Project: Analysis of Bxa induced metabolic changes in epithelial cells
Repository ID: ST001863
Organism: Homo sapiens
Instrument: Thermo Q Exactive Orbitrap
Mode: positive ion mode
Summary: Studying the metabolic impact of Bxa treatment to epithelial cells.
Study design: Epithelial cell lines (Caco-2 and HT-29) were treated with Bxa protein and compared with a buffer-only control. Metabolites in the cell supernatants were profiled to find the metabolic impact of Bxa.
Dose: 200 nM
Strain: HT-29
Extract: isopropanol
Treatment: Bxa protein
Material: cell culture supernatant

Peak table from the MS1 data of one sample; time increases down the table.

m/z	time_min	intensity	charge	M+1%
615.231	4.50	6.2e4	-	-
279.116	4.50	5.2e4	1	17
77.282	4.50	3.3e4	-	-
341.117	4.50	2.8e4	-	-
510.137	4.50	2.0e4	1	28
672.526	4.50	2.0e4	-	-
361.080	4.51	1.1e5	1	15
177.102	4.51	9.2e4	-	-
652.516	4.51	2.6e4	-	-
128.053	4.51	2.4e4	-	-
376.110	4.51	2.4e4	-	-
326.125	4.52	2.0e5	1	7
178.086	4.52	9.5e4	-	-
311.549	4.52	3.5e4	-	-
346.088	4.52	2.2e4	-	-
644.495	4.52	3.4e4	1	38
313.545	4.53	2.1e4	-	-
310.119	4.53	2.0e4	-	-
130.159	4.55	9.0e4	-	-
327.118	4.55	5.1e4	-	-
288.280	4.55	4.5e4	-	-
178.086	4.56	1.1e5	1	13
323.117	4.56	2.6e4	-	-
182.081	4.57	3.1e4	-	-
150.055	4.58	1.1e5	-	-
316.331	4.58	2.1e4	-	-
288.280	4.59	4.8e4	-	-
325.113	4.59	3.5e4	-	-
289.288	4.60	2.1e4	-	-
325.113	4.62	2.7e4	-	-
174.055	4.62	8.1e4	-	-
420.348	4.64	3.5e4	1	32
377.146	4.64	1.7e5	1	18
334.311	4.64	1.9e4	1	26
170.154	4.64	1.8e4	-	-
202.216	4.64	1.8e4	-	-
392.316	4.65	8.7e4	1	29
168.065	4.65	7.3e4	-	-
316.310	4.65	2.5e4	-	-
264.187	4.66	1.8e4	-	-
325.113	4.66	2.1e4	-	-
344.316	4.67	3.0e4	-	-
316.310	4.67	2.8e4	-	-
74.096	4.68	5.0e4	-	-
258.279	4.68	2.4e4	-	-
286.274	4.69	9.6e4	-	-
186.222	4.69	5.0e4	-	-
314.306	4.69	4.2e4	1	20
260.165	4.69	4.9e4	1	17
688.521	4.69	2.8e4	-	-
396.196	4.69	2.4e4	1	32
325.113	4.69	2.1e4	-	-
130.159	4.70	1.7e5	-	-
702.537	4.70	3.0e4	-	-
272.295	4.70	8.1e4	1	17
344.353	4.70	2.2e4	-	-
258.064	4.70	2.2e4	-	-
287.278	4.70	1.9e4	-	-
276.075	4.71	6.9e4	-	-
239.149	4.71	1.2e5	-	-
332.316	4.71	7.5e4	1	19
304.285	4.71	3.0e4	-	-
256.176	4.71	1.9e4	-	-
374.327	4.72	3.7e4	-	-
72.072	4.72	2.4e4	-	-
284.331	4.72	2.4e4	-	-
402.358	4.72	2.0e4	-	-
302.269	4.72	2.5e4	-	-
251.047	4.72	1.8e4	-	-
180.087	4.74	1.4e5	-	-
280.191	4.74	3.2e4	1	25
72.073	4.74	2.1e4	-	-
225.160	4.74	4.0e4	-	-
288.299	4.75	9.2e4	-	-
360.348	4.75	2.8e4	-	-
288.272	4.75	1.9e4	-	-
288.281	4.75	6.4e4	-	-
122.096	4.76	8.7e4	1	10
288.282	4.76	4.8e4	-	-
144.065	4.78	6.2e4	-	-
130.050	4.78	4.3e4	-	-
144.982	4.78	7.5e4	-	-
482.294	4.78	3.2e4	1	34
464.283	4.79	6.5e4	1	26
500.304	4.79	6.4e4	1	34
196.170	4.79	1.6e5	-	-
158.027	4.79	1.5e5	-	-
517.331	4.79	1.1e5	1	31
378.161	4.79	9.2e4	1	13
126.022	4.79	2.9e4	-	-
168.033	4.79	2.6e4	-	-
482.267	4.79	2.0e4	-	-
211.108	4.80	6.5e4	1	11
354.945	4.80	3.4e4	-	-
102.128	4.81	9.0e4	1	6
356.942	4.81	3.3e4	-	-
309.137	4.81	3.1e4	-	-
309.116	4.81	2.5e4	-	-
144.066	4.82	1.2e5	-	-
144.982	4.82	7.1e4	-	-
118.065	4.82	7.0e4	-	-
308.988	4.82	2.1e4	-	-
163.133	4.82	8.5e4	-	-
290.124	4.82	6.6e4	1	16
732.547	4.82	2.1e4	-	-
203.081	4.83	1.2e5	-	-
275.993	4.83	5.2e4	-	-
309.116	4.83	4.0e4	-	-
309.136	4.83	2.6e4	-	-
335.106	4.83	2.1e4	-	-
410.051	4.83	7.4e4	1	15
97.028	4.83	4.4e4	-	-
151.061	4.84	9.2e4	-	-
283.975	4.84	1.9e4	-	-
283.104	4.85	4.1e4	-	-
229.988	4.85	2.9e4	-	-
325.113	4.85	2.2e4	-	-
321.999	4.85	2.0e4	-	-
113.964	4.86	6.8e4	-	-
203.931	4.86	4.4e4	-	-
342.968	4.86	4.0e4	-	-
204.087	4.86	3.6e4	-	-
205.928	4.86	2.7e4	-	-
306.991	4.86	6.8e4	-	-
344.965	4.86	2.7e4	-	-
446.028	4.86	2.2e4	1	21
109.028	4.87	2.2e4	-	-
354.080	4.87	5.6e4	1	20
163.060	4.87	4.0e4	-	-
127.039	4.88	7.1e4	-	-
746.563	4.88	2.4e4	-	-
309.118	4.89	2.5e4	-	-
85.028	4.89	6.4e4	-	-
150.020	4.89	2.4e4	-	-
145.050	4.90	1.1e5	-	-
162.076	4.90	4.4e4	-	-
138.043	4.90	1.9e4	-	-
144.066	4.91	1.6e5	1	6
309.137	4.91	2.4e4	-	-
154.990	4.91	3.6e4	-	-
280.996	4.91	3.3e4	-	-
234.990	4.91	2.5e4	-	-
155.974	4.91	2.4e4	-	-
533.326	4.92	6.2e4	1	30
89.507	4.93	1.7e5	-	-
386.147	4.93	2.5e4	-	-
214.084	4.93	1.9e4	-	-
163.133	4.94	8.6e4	-	-
98.512	4.94	4.0e4	-	-
233.956	4.94	3.7e4	-	-
217.082	4.94	3.5e4	-	-
271.093	4.95	5.4e4	1	15
351.101	4.95	5.4e4	1	17
243.134	4.95	9.2e4	-	-
141.000	4.95	6.7e4	-	-
214.084	4.95	1.8e4	-	-
196.170	4.97	1.9e5	-	-
309.137	4.97	2.5e4	-	-
216.085	4.98	1.3e5	-	-
669.205	4.98	2.3e4	1	41
269.088	4.98	6.2e4	1	12
627.535	4.98	2.0e4	1	41
776.573	4.98	1.9e4	-	-
600.469	4.99	2.4e4	-	-
368.164	4.99	3.6e4	-	-
571.461	4.99	2.0e4	-	-
102.128	5.01	9.3e4	-	-
100.076	5.01	4.9e4	-	-
663.454	5.01	2.7e4	-	-
128.071	5.02	2.8e4	-	-
424.364	5.02	2.7e4	-	-
265.103	5.02	2.6e4	-	-
790.589	5.02	2.3e4	-	-
391.285	5.03	2.8e4	-	-
122.096	5.03	1.8e5	-	-
320.134	5.03	4.9e4	1	17
309.137	5.04	2.6e4	-	-
223.081	5.04	1.8e4	-	-
212.074	5.05	3.8e4	-	-
500.152	5.05	3.7e4	-	-
214.084	5.05	1.9e4	-	-
643.226	5.06	3.1e4	1	36
496.421	5.06	2.8e4	-	-
309.117	5.06	2.7e4	-	-
352.064	5.06	2.2e4	-	-
302.071	5.06	1.9e4	-	-
381.112	5.06	6.6e4	-	-
548.504	5.06	3.7e4	-	-
468.390	5.06	3.4e4	-	-
540.447	5.06	2.4e4	-	-
147.076	5.06	1.8e4	-	-
515.170	5.07	2.2e4	1	28
452.395	5.07	2.0e4	-	-
152.057	5.07	1.0e5	1	6
403.094	5.07	2.3e4	-	-
209.102	5.07	1.9e4	-	-
466.176	5.08	1.7e5	1	20
482.406	5.08	7.0e4	-	-
438.379	5.08	5.4e4	-	-
570.458	5.08	5.2e4	-	-
